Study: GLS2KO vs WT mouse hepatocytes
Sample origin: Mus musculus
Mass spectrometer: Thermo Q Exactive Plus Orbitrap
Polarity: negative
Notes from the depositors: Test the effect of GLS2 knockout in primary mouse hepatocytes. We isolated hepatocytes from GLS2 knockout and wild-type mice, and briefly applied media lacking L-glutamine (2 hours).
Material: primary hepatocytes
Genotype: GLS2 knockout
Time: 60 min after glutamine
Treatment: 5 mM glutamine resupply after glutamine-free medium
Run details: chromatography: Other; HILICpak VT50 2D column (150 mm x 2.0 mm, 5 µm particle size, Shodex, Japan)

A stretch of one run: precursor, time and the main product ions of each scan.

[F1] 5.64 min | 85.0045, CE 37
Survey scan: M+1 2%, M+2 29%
85.0046/1.00; 72.3228/0.48; 50.4688/0.28; 67.9567/0.27; 61.6246/0.26

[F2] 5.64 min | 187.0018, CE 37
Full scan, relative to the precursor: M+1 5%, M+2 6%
103.0404/1.00; 59.0138/0.36; 74.0251/0.14; 72.5398/0.07; 59.1024/0.04; 81.1393/0.04; 144.6713/0.04; 92.8085/0.04
57.4738/0.04

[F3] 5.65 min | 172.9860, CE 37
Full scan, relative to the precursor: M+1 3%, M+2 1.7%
89.0245/1.00; 90.8728/0.05; 121.9033/0.05; 141.1694/0.04

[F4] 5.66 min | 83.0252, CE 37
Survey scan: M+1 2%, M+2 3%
83.0254/1.00; 61.3840/0.13; 69.0087/0.12; 54.9976/0.11; 55.5933/0.11

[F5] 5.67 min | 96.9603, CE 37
96.9603/1.00; 72.5747/0.07; 79.9579/0.05; 50.7827/0.05; 68.8986/0.04

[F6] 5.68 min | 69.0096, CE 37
69.0095/1.00; 51.5067/0.83; 59.7564/0.67

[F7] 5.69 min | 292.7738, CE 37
126.9054/1.00; 292.7751/0.37; 130.0548/0.03; 127.8632/0.03

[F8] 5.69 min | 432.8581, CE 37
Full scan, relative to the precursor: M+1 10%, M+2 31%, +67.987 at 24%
112.9860/1.00; 152.4740/0.10; 73.9632/0.10; 187.2712/0.10; 149.6256/0.10; 162.8058/0.08; 54.1706/0.08

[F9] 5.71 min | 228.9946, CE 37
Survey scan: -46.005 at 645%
72.4096/1.00; 153.7157/0.60; 175.1302/0.58; 158.9165/0.56; 60.1386/0.52; 51.8008/0.48

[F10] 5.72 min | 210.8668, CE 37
126.9052/1.00

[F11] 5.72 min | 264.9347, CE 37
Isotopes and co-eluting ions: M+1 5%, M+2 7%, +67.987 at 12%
112.9858/1.00; 72.3221/0.10; 98.9492/0.07; 121.1060/0.06; 79.1947/0.06; 229.4069/0.05

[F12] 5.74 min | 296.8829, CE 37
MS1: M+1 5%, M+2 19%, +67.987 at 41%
128.9598/1.00; 72.3214/0.04; 66.4416/0.02; 103.3889/0.02; 51.9859/0.02

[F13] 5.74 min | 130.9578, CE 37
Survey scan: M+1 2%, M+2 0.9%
71.4362/1.00; 98.8803/0.22

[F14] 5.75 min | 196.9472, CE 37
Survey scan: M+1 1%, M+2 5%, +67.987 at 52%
112.9858/1.00; 126.9058/0.08; 59.0040/0.05; 78.6379/0.05; 95.4197/0.05; 74.7167/0.05; 56.3373/0.05

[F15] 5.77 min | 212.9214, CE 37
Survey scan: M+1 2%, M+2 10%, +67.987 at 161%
128.9599/1.00; 126.9052/0.80; 70.7093/0.30; 70.7136/0.27; 87.3327/0.08; 79.9844/0.07; 76.8687/0.07; 108.5861/0.07

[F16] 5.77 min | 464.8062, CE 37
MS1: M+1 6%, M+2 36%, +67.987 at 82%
128.9597/1.00; 126.9053/0.06; 212.9221/0.04; 52.9017/0.04; 276.1161/0.04; 351.7383/0.04; 349.2582/0.04

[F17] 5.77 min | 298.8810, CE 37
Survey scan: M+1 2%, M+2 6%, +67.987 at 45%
128.9598/1.00; 130.9581/0.18; 63.1111/0.13; 61.3789/0.13; 73.7086/0.12; 170.7557/0.11; 143.1954/0.11

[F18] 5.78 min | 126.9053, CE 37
126.9053/1.00

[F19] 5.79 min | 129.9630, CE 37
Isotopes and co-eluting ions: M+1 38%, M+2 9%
70.5499/1.00; 70.5458/0.47; 97.3903/0.25; 50.8664/0.14; 92.4390/0.14; 105.9789/0.14; 55.5235/0.13

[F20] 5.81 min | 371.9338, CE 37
126.9052/1.00; 72.3986/0.09; 182.7443/0.06; 266.3490/0.06

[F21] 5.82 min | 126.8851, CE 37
126.9052/1.00; 127.0483/0.01

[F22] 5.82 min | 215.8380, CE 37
215.8384/1.00; 126.9055/0.47; 150.1116/0.04; 177.0174/0.04; 192.8350/0.04; 150.0987/0.04

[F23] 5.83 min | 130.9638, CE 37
72.9490/1.00; 85.6662/0.71; 62.9194/0.70; 79.6517/0.67; 50.8881/0.66; 59.1085/0.65; 84.8366/0.63; 83.4155/0.62

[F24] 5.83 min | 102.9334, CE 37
59.0138/1.00

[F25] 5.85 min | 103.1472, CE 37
59.0138/1.00

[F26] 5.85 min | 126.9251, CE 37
126.9052/1.00; 127.0486/0.01

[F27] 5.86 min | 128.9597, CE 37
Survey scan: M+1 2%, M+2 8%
80.9651/1.00; 87.5247/0.93; 54.2913/0.88

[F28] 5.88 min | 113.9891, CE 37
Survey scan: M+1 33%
72.1204/1.00; 72.1236/0.74; 59.2143/0.69; 68.4880/0.69; 82.2996/0.69

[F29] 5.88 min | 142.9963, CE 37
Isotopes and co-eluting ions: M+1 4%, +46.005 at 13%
75.0089/1.00; 77.0471/0.23; 130.1320/0.22; 71.0909/0.21; 106.9519/0.19

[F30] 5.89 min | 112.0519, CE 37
112.0517/1.00; 72.8211/0.21; 91.3866/0.14; 68.7667/0.14

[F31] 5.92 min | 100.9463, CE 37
100.9463/1.00; 84.9513/0.04; 57.0345/0.01; 53.0290/0.01

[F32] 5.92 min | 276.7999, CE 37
126.9054/1.00; 276.7999/0.89; 185.9895/0.04; 153.8766/0.04

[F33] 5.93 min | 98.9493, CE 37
98.9493/1.00; 82.9544/0.04

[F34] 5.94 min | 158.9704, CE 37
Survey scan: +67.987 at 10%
75.0090/1.00; 108.3226/0.06; 65.8153/0.05; 82.7078/0.05

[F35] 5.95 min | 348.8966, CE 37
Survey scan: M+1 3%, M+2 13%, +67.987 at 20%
112.9861/1.00; 310.5472/0.05; 137.2504/0.05; 276.3695/0.05; 55.6662/0.05

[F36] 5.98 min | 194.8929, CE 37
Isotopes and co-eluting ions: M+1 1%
126.9053/1.00; 194.8927/0.04

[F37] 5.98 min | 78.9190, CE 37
78.9191/1.00

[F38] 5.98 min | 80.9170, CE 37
80.9170/1.00; 80.9903/0.01

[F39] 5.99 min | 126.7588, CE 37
126.9053/1.00

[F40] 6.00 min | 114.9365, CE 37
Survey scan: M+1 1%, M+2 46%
114.9366/1.00; 55.0260/0.03; 93.9008/0.03; 61.9219/0.03

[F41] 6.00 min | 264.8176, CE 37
112.9860/1.00; 98.9493/0.81; 126.9053/0.56

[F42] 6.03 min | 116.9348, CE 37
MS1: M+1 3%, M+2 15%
116.9349/1.00; 72.0349/0.17; 73.0298/0.09; 78.0113/0.06

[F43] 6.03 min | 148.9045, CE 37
80.9169/1.00; 95.8368/0.13; 129.4174/0.13; 61.1800/0.13; 94.7926/0.13; 110.8750/0.12; 54.7965/0.11

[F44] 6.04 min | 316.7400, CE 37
316.7403/1.00; 126.9052/0.24; 117.9222/0.05; 274.7553/0.05

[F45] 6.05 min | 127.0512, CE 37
126.9053/1.00

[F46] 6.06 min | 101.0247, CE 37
84.9513/1.00

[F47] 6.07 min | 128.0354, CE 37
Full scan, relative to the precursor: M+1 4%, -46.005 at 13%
72.0612/1.00; 128.0356/0.49; 76.6888/0.26; 58.9464/0.23; 71.6680/0.23; 63.7881/0.22

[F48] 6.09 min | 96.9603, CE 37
96.9603/1.00; 72.0458/0.06; 79.9575/0.04; 50.9615/0.03

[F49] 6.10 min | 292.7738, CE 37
126.9054/1.00; 292.7740/0.32

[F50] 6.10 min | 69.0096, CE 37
69.0095/1.00; 58.7589/0.71

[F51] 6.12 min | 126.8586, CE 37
126.9053/1.00; 127.0498/0.01
